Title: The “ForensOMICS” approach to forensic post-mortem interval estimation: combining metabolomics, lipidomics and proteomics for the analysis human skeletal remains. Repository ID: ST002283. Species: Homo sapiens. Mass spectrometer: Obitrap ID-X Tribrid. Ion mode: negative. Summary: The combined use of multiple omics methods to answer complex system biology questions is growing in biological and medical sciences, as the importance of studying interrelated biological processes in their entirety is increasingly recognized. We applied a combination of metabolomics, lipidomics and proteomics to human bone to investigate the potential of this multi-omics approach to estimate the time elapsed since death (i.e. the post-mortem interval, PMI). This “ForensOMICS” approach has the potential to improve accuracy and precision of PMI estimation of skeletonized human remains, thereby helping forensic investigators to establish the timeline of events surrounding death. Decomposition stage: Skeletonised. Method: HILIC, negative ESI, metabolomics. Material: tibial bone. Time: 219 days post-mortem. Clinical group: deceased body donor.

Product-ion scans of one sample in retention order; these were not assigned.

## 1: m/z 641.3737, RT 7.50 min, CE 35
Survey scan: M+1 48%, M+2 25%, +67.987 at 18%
n peak_mz intensity
1 78.9112 147
2 133.9399 160
3 168.1261 178
4 180.0188 155
5 202.2102 152
6 280.9857 171
7 324.2638 174
8 357.3247 172
9 436.8250 173
10 465.2701 601
11 506.3203 182
12 507.3187 425
13 596.1727 142
14 597.3697 999

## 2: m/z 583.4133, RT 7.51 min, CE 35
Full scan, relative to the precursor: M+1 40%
n peak_mz intensity
1 78.0016 13
2 146.9605 19
3 155.9746 13
4 158.9752 12
5 174.0546 17
6 174.9551 100
7 242.9424 55
8 273.9886 12
9 283.9511 12
10 310.9293 27
11 378.9176 13
12 393.4274 12
13 405.1104 20
14 443.1986 12
15 480.8900 11
16 537.2092 21
17 537.5077 19
18 565.4024 23
19 583.4136 999

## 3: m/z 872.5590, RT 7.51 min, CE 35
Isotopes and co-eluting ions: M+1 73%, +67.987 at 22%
n peak_mz intensity
1 92.8751 303
2 111.9592 405
3 112.9848 999
4 124.1456 470
5 189.0110 518
6 436.3873 542
7 509.9186 544
8 579.7408 629
9 598.6003 688
10 676.5701 643
11 698.9651 699

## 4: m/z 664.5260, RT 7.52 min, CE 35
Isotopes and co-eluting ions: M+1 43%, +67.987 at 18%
n peak_mz intensity
1 96.9690 19
2 130.8682 16
3 132.0621 17
4 152.0108 95
5 170.0217 20
6 262.0915 15
7 345.9610 16
8 558.7666 16
9 565.2817 17
10 591.4725 22
11 664.5264 999

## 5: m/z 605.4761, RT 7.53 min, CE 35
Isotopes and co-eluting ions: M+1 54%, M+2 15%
n peak_mz intensity
1 100.9330 999
2 115.9201 674
3 158.9745 860
4 189.0476 111
5 274.2684 131
6 319.1326 130
7 327.1321 129
8 361.4249 149
9 438.3824 127
10 605.4753 374

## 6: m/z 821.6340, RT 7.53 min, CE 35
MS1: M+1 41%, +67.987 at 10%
n peak_mz intensity
1 130.0865 60
2 168.1128 65
3 186.1237 26
4 207.8453 22
5 281.2469 27
6 285.0716 27
7 290.9658 30
8 366.3725 57
9 403.6523 25
10 425.2733 42
11 518.4665 304
12 536.4769 280
13 546.8522 25
14 557.9631 22
15 566.4872 192
16 651.3871 28
17 771.5696 35
18 775.6277 999

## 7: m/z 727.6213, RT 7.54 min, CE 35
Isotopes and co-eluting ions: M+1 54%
n peak_mz intensity
1 98.8988 35
2 112.9856 110
3 150.0690 106
4 197.0786 46
5 242.2301 43
6 280.2357 40
7 432.3630 113
8 446.3778 999
9 447.3854 405
10 462.8049 36
11 520.9949 46
12 614.1622 38
13 714.0388 38
14 727.6255 466

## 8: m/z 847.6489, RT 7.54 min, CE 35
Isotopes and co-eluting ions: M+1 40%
n peak_mz intensity
1 130.0863 49
2 147.0377 40
3 150.8681 36
4 168.1132 74
5 186.1241 87
6 233.8665 41
7 255.2310 80
8 276.1725 41
9 293.9374 40
10 331.9237 42
11 392.3886 44
12 395.6972 43
13 419.3893 49
14 425.2757 47
15 461.4093 66
16 508.7765 43
17 509.0848 44
18 544.4835 361
19 562.4929 448
20 567.0109 49
21 592.5049 146
22 801.6447 999

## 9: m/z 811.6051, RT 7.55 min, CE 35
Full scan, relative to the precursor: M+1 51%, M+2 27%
n peak_mz intensity
1 130.0865 108
2 155.0822 102
3 179.8888 98
4 223.2779 138
5 291.8840 117
6 335.2405 116
7 360.2455 120
8 393.1780 106
9 518.4666 484
10 521.9635 122
11 536.4776 658
12 566.4857 152
13 775.6272 922
14 811.6057 999

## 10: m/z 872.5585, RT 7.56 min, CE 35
n peak_mz intensity
1 96.9668 392
2 108.0855 586
3 116.0147 620
4 213.2161 885
5 234.7290 937
6 259.8338 838
7 368.1638 833
8 376.7391 783
9 505.4053 856
10 556.4034 830
11 630.2039 999

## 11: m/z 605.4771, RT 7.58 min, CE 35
n peak_mz intensity
1 100.9330 999
2 115.9201 821
3 123.9283 204
4 158.9748 782
5 240.1891 173
6 277.1747 182
7 335.6523 167
8 394.6641 186
9 546.8387 182
10 595.9543 159

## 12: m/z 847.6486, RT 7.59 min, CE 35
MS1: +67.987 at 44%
n peak_mz intensity
1 130.1207 55
2 144.8541 68
3 255.2306 91
4 259.1453 70
5 459.1071 72
6 544.4833 224
7 562.4919 213
8 592.4992 93
9 602.6630 75
10 801.6436 999

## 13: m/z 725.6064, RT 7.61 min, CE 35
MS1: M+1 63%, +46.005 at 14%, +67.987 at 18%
n peak_mz intensity
1 112.9858 71
2 116.9146 71
3 142.9977 64
4 228.1140 77
5 279.2337 260
6 548.8209 75
7 605.5019 72
8 725.6108 999

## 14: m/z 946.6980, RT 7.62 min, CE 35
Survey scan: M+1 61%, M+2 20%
n peak_mz intensity
1 96.9595 22
2 108.9280 8
3 116.8424 10
4 154.9084 12
5 234.8294 15
6 281.2468 43
7 281.8849 16
8 616.2935 17
9 662.4631 38
10 663.4479 32
11 674.3275 18
12 690.4591 106
13 705.9290 16
14 717.5021 16
15 742.5378 22
16 778.3331 16
17 946.6974 999

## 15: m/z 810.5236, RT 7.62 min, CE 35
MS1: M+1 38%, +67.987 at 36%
n peak_mz intensity
1 89.0240 30
2 90.1263 37
3 108.0356 40
4 124.0883 61
5 125.1334 47
6 138.8609 50
7 140.1081 54
8 141.9811 52
9 281.2469 999
10 435.9583 71
11 503.6897 72
12 742.5361 472
13 787.3176 72

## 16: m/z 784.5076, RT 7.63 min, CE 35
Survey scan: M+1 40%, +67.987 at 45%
n peak_mz intensity
1 99.0771 47
2 174.2069 66
3 182.9696 70
4 183.1139 65
5 205.1075 73
6 241.2170 71
7 255.2315 667
8 262.2646 82
9 281.2466 739
10 295.2614 86
11 304.1870 72
12 432.7115 72
13 436.8979 79
14 438.5052 72
15 525.4052 88
16 541.2659 72
17 716.5198 999
18 784.5010 97

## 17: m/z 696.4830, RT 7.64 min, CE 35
n peak_mz intensity
1 100.9328 999
2 234.9083 402
3 401.9729 434
4 474.5782 378
5 539.1231 360
6 625.3260 435
7 658.9203 449

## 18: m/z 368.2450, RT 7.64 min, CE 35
n peak_mz intensity
1 62.9924 167
2 91.1281 199
3 183.0498 273
4 199.0445 482
5 224.0760 820
6 268.0656 282
7 296.0964 741
8 324.0916 999

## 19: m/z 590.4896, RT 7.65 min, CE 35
n peak_mz intensity
1 84.9101 848
2 88.9677 914
3 136.8612 891
4 158.8697 857
5 189.0684 817
6 280.9004 852
7 293.9785 801
8 300.8015 868
9 385.8730 999
10 479.7757 920

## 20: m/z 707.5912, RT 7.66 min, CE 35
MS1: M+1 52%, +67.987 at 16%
n peak_mz intensity
1 124.0753 22
2 130.8250 22
3 131.0827 131
4 160.1677 24
5 165.8888 23
6 195.1738 24
7 265.2542 181
8 311.2597 438
9 351.3390 248
10 395.3288 999
11 515.7094 26
12 526.5812 24
13 574.3209 25
14 707.5969 386

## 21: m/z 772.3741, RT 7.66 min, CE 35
n peak_mz intensity
1 100.9329 159
2 115.9199 111
3 125.1447 25
4 158.9745 125
5 170.7960 30
6 185.1738 33
7 274.0899 43
8 356.3108 41
9 375.2370 50
10 457.7041 44
11 462.2841 640
12 472.5701 44
13 486.6888 40
14 489.3227 47
15 507.8766 41
16 582.0437 47
17 594.3811 999
18 726.4780 510
19 726.6064 73

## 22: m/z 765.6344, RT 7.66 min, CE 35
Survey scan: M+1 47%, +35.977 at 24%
n peak_mz intensity
1 107.1128 50
2 115.0264 45
3 121.8513 52
4 141.0316 62
5 171.2225 57
6 179.1150 65
7 220.7508 72
8 281.2472 81
9 378.3000 104
10 379.3666 94
11 423.3569 457
12 433.0316 77
13 614.9352 93
14 627.5181 208
15 628.5206 109
16 629.5206 999
17 703.5454 110
18 705.6122 455
19 719.3741 178
20 719.5695 731
21 745.1691 81
22 764.0711 81

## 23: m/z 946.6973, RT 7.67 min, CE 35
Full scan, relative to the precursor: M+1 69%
n peak_mz intensity
1 96.9591 15
2 110.9644 16
3 113.0782 15
4 123.0001 18
5 162.1662 18
6 281.2459 26
7 563.6370 26
8 580.1378 25
9 662.4647 57
10 663.4475 42
11 690.4579 51
12 755.4807 26
13 946.6970 999

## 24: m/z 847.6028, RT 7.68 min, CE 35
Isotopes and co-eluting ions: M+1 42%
n peak_mz intensity
1 99.9719 73
2 101.0799 66
3 123.0201 76
4 129.1081 79
5 143.9296 88
6 163.2145 94
7 167.0325 102
8 207.7705 128
9 254.2644 122
10 255.2314 979
11 322.9052 132
12 433.2620 131
13 506.4661 127
14 544.4838 199
15 801.6445 356
16 847.6033 999

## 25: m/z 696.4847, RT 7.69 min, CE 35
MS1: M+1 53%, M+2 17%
n peak_mz intensity
1 100.9329 946
2 115.9200 657
3 124.0281 32
4 144.9785 25
5 158.9745 999
6 187.9178 27
7 242.0575 25
8 502.7304 24
9 514.3242 24
10 693.4627 25

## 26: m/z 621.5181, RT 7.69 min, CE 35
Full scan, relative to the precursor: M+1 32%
n peak_mz intensity
1 84.0085 999
2 122.0373 347
3 196.0212 313
4 223.1324 446
5 246.8751 341
6 247.1327 350
7 351.1797 616
8 428.2286 348
9 442.9681 347
10 459.7411 429
11 536.5018 623
12 602.3060 360
13 611.2556 385

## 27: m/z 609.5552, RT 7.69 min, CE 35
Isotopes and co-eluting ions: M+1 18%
n peak_mz intensity
1 86.9906 847
2 87.0391 874
3 118.9917 876
4 133.1598 999
5 504.8385 946

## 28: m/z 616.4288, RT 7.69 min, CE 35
n peak_mz intensity
1 78.0650 20
2 78.9181 107
3 93.9749 22
4 142.1286 21
5 148.9703 22
6 238.8102 21
7 355.3271 21
8 375.2371 158
9 462.2847 61
10 480.2950 999
11 480.3348 40
12 554.3146 28
13 570.3447 556

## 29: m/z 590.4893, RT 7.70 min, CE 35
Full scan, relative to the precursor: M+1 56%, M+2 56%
n peak_mz intensity
1 126.0868 391
2 162.1330 377
3 165.8236 340
4 187.9191 386
5 282.2415 448
6 327.7842 462
7 352.9998 430
8 471.4243 428
9 540.4437 454
10 554.5121 445
11 590.4891 999

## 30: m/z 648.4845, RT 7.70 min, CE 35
n peak_mz intensity
1 84.0741 88
2 96.9584 95
3 110.9751 999
4 130.1122 90
5 182.2278 94
6 223.1706 113
7 251.2839 100
8 351.2275 95
9 353.3853 96
10 353.4100 95
11 480.2957 389
12 612.3939 234
13 641.7668 110

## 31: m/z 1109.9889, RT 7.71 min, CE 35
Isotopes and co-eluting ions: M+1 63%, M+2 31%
n peak_mz intensity
1 131.8804 413
2 134.9111 465
3 152.9944 539
4 173.2076 671
5 178.8045 589
6 205.1232 569
7 214.8322 571
8 239.9680 688
9 246.9455 552
10 294.8886 604
11 331.6730 664
12 484.8652 707
13 491.1292 755
14 572.4792 824
15 711.1055 668
16 768.5855 764
17 772.3422 675
18 892.3105 999

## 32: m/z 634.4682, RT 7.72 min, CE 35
n peak_mz intensity
1 96.9594 999
2 96.9690 496
3 137.0034 255
4 137.9796 299
5 150.8134 272
6 209.9187 299
7 367.4338 265
8 598.5388 450
9 614.4241 298

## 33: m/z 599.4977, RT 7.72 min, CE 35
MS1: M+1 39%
n peak_mz intensity
1 126.1028 40
2 225.2214 69
3 296.2585 44
4 411.2455 40
5 464.2751 78
6 480.2949 66
7 528.3279 46
8 554.3674 69
9 554.5133 999

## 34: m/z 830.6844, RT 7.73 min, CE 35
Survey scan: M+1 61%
n peak_mz intensity
1 99.1106 198
2 103.9712 192
3 115.0719 194
4 115.8442 222
5 116.1378 206
6 187.1849 320
7 198.0569 265
8 236.1042 395
9 267.0235 296
10 281.2474 533
11 293.1740 398
12 356.2195 316
13 531.0898 329
14 560.6185 349
15 585.1811 342
16 653.5864 349
17 770.5637 999

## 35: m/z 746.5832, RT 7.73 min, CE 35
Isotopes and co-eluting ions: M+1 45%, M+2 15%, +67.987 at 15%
n peak_mz intensity
1 87.0533 7
2 96.9688 13
3 128.9942 11
4 137.9587 11
5 144.0780 11
6 213.1669 15
7 228.7641 16
8 302.0673 17
9 378.2393 159
10 453.8981 19
11 746.5822 999

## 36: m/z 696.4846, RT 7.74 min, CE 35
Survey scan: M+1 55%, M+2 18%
n peak_mz intensity
1 99.9250 26
2 100.9329 834
3 115.9199 550
4 116.9278 24
5 158.9745 999

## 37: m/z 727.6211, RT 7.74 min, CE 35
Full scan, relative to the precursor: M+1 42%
n peak_mz intensity
1 112.9856 151
2 150.0687 243
3 158.9749 40
4 166.1202 40
5 179.1077 54
6 196.1862 41
7 272.9677 39
8 281.2487 40
9 305.9320 43
10 430.2998 45
11 432.3616 281
12 446.3773 619
13 447.3852 999
14 598.3104 44
15 635.4225 43
16 727.6249 288

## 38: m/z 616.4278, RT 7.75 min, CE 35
n peak_mz intensity
1 78.9182 215
2 111.8623 27
3 191.9981 30
4 203.8122 34
5 303.8348 27
6 375.2376 129
7 388.8085 32
8 462.2836 102
9 480.2950 999
10 486.9071 33
11 554.3132 70
12 570.3443 735

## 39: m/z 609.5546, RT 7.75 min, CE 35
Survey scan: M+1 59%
n peak_mz intensity
1 83.0500 249
2 176.0701 272
3 250.9541 289
4 336.9478 273
5 362.2491 303
6 439.8745 286
7 448.4279 310
8 503.8795 273
9 563.5201 999

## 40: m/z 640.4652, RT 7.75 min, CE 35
n peak_mz intensity
1 102.9565 999
2 112.9846 551
3 152.0028 564
4 240.9343 520
5 356.7944 604
6 501.0714 559
7 506.5287 641
8 514.0621 555
9 594.5438 923

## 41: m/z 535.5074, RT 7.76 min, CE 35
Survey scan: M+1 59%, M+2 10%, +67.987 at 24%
n peak_mz intensity
1 94.9097 216
2 156.9398 212
3 221.0206 233
4 225.9985 490
5 241.2167 410
6 242.2184 304
7 255.2315 370
8 280.2623 662
9 305.7545 256
10 328.3872 218
11 358.0947 999
12 376.2369 239
13 385.8433 262
14 436.9063 299
15 490.1916 390

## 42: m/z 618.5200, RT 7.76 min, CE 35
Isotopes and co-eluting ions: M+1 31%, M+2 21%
n peak_mz intensity
1 80.9162 999
2 164.1511 112
3 165.1459 123
4 181.1101 110
5 224.0038 108
6 317.2616 133
7 481.2974 138
8 482.2962 615
9 572.3433 449
10 618.5173 450

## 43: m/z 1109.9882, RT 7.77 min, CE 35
n peak_mz intensity
1 176.8753 777
2 202.9763 725
3 327.0233 859
4 483.2716 999
5 544.7095 926

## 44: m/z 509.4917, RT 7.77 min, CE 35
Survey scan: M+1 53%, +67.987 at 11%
n peak_mz intensity
1 136.9040 89
2 146.9602 65
3 174.9550 172
4 183.2089 66
5 194.1489 62
6 227.1999 173
7 241.2159 441
8 246.2644 66
9 255.2311 258
10 269.2475 200
11 288.1222 71
12 304.9121 215
13 399.7148 67
14 509.4919 999

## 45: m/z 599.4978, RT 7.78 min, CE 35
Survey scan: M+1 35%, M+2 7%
n peak_mz intensity
1 105.0975 191
2 153.0217 309
3 164.0069 204
4 173.1288 265
5 218.0811 186
6 234.2320 208
7 443.8949 196
8 463.2711 999
9 553.3199 425

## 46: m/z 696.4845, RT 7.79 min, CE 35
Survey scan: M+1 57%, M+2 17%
n peak_mz intensity
1 100.9329 885
2 115.9199 604
3 158.9745 999
4 403.0731 20
5 420.7165 22
6 506.8109 20

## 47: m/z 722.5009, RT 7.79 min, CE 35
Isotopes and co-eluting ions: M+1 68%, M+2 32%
n peak_mz intensity
1 85.0244 139
2 88.8640 166
3 100.9336 862
4 115.9207 358
5 158.9755 999
6 160.1885 143
7 206.1719 165
8 249.0288 181
9 320.0597 147
10 320.8657 164
11 365.9775 197
12 384.3112 143
13 543.3215 152

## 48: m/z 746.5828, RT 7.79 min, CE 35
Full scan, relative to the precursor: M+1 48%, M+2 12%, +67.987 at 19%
n peak_mz intensity
1 103.0930 33
2 106.9705 29
3 137.0453 38
4 137.8823 41
5 140.8225 43
6 145.1809 35
7 172.8084 45
8 265.2443 47
9 338.9494 51
10 378.2391 196
11 662.6890 58
12 746.5829 999

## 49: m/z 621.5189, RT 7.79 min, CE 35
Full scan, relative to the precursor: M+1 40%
n peak_mz intensity
1 84.0087 999
2 141.0721 383
3 190.0704 403
4 226.1701 412
5 536.4998 639
6 618.4100 441

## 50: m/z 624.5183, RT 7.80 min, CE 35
n peak_mz intensity
1 86.1035 181
2 159.1427 176
3 216.9441 179
4 285.7877 179
5 291.2717 160
6 293.1743 162
7 315.0605 355
8 579.5165 999

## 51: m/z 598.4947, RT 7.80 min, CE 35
n peak_mz intensity
1 107.1368 550
2 139.8974 480
3 347.1072 586
4 538.4623 999
5 598.4918 803

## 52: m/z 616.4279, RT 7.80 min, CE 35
n peak_mz intensity
1 78.9183 41
2 117.1477 27
3 123.1252 27
4 375.2374 133
5 436.3143 28
6 462.2849 103
7 480.2950 999
8 552.3340 34
9 554.3127 58
10 570.3446 541

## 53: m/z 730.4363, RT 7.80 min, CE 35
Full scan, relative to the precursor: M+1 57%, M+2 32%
n peak_mz intensity
1 100.9334 69
2 130.9883 63
3 146.0429 57
4 253.2177 154
5 254.2208 71
6 375.2386 67
7 376.2411 90
8 407.0544 74
9 462.2883 410
10 463.2908 798
11 552.3383 302
12 553.3408 808
13 594.3835 112
14 595.3878 709
15 638.4504 58
16 685.4381 999

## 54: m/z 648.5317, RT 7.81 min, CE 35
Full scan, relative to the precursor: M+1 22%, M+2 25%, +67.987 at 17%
n peak_mz intensity
1 110.9751 371
2 126.1110 139
3 163.2079 143
4 180.2328 139
5 202.7796 148
6 372.3092 422
7 385.9342 158
8 396.8796 150
9 426.4022 161
10 480.2951 401
11 508.2166 148
12 612.3917 528
13 612.5547 999
14 648.5302 357

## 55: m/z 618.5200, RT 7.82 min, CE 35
n peak_mz intensity
1 78.0595 259
2 106.8719 225
3 128.0053 280
4 131.9123 241
5 137.9073 240
6 293.1226 264
7 377.2332 261
8 409.8880 255
9 474.3185 288
10 480.2946 430
11 482.2977 794
12 572.3477 999
13 618.5222 499

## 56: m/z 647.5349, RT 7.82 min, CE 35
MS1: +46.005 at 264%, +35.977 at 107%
n peak_mz intensity
1 86.0163 852
2 146.0800 797
3 264.2463 879
4 343.2501 874
5 380.3414 875
6 383.6927 753
7 395.8667 847
8 397.7294 868
9 497.7155 857
10 556.2252 999
11 634.7808 855

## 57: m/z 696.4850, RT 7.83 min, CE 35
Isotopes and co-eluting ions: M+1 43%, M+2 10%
n peak_mz intensity
1 98.0539 124
2 100.9328 891
3 112.9847 363
4 112.9893 118
5 115.9199 513
6 158.9744 999
7 162.8869 127
8 417.4261 136
9 490.1768 127

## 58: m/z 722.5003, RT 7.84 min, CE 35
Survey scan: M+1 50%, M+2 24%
n peak_mz intensity
1 100.9337 812
2 115.9208 652
3 158.9757 999
4 232.9115 117
5 246.2078 111
6 393.1537 117
7 405.4861 108
8 408.9004 123
9 505.6791 150

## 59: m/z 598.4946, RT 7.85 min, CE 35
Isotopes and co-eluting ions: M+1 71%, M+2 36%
n peak_mz intensity
1 87.9895 387
2 121.0473 429
3 131.0634 451
4 134.9953 394
5 144.9034 419
6 306.8245 456
7 337.3958 449
8 400.2643 428
9 463.9250 469
10 464.2738 999
11 508.3250 648
12 525.6760 433
13 554.3221 548
14 554.3652 666

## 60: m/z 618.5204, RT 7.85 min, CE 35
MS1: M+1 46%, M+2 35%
n peak_mz intensity
1 101.0220 444
2 186.8456 485
3 262.3030 448
4 310.6872 473
5 441.5298 484
6 480.2076 578
7 583.5471 999

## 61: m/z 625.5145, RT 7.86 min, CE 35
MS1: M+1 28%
n peak_mz intensity
1 104.0750 127
2 175.1748 123
3 201.9046 119
4 221.1538 152
5 315.0603 151
6 549.5070 205
7 579.5160 999

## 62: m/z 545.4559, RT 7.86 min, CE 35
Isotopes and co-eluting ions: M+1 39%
n peak_mz intensity
1 76.8803 61
2 96.1105 71
3 110.0687 61
4 132.1305 68
5 143.0880 66
6 282.7567 70
7 319.0921 80
8 441.0706 68
9 466.4555 78
10 481.2974 302
11 487.4129 177
12 499.3087 466
13 545.4557 999

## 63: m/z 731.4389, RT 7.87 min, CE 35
n peak_mz intensity
1 158.9754 66
2 179.0071 62
3 188.0086 50
4 253.2177 348
5 254.2213 251
6 270.2508 54
7 282.2528 59
8 297.2805 165
9 298.2823 97
10 375.2402 77
11 376.2414 107
12 388.3186 51
13 432.1957 60
14 448.2790 90
15 462.2878 325
16 463.2906 558
17 552.3390 197
18 553.3409 601
19 594.3853 102
20 595.3886 447
21 685.4381 999
22 685.4952 54
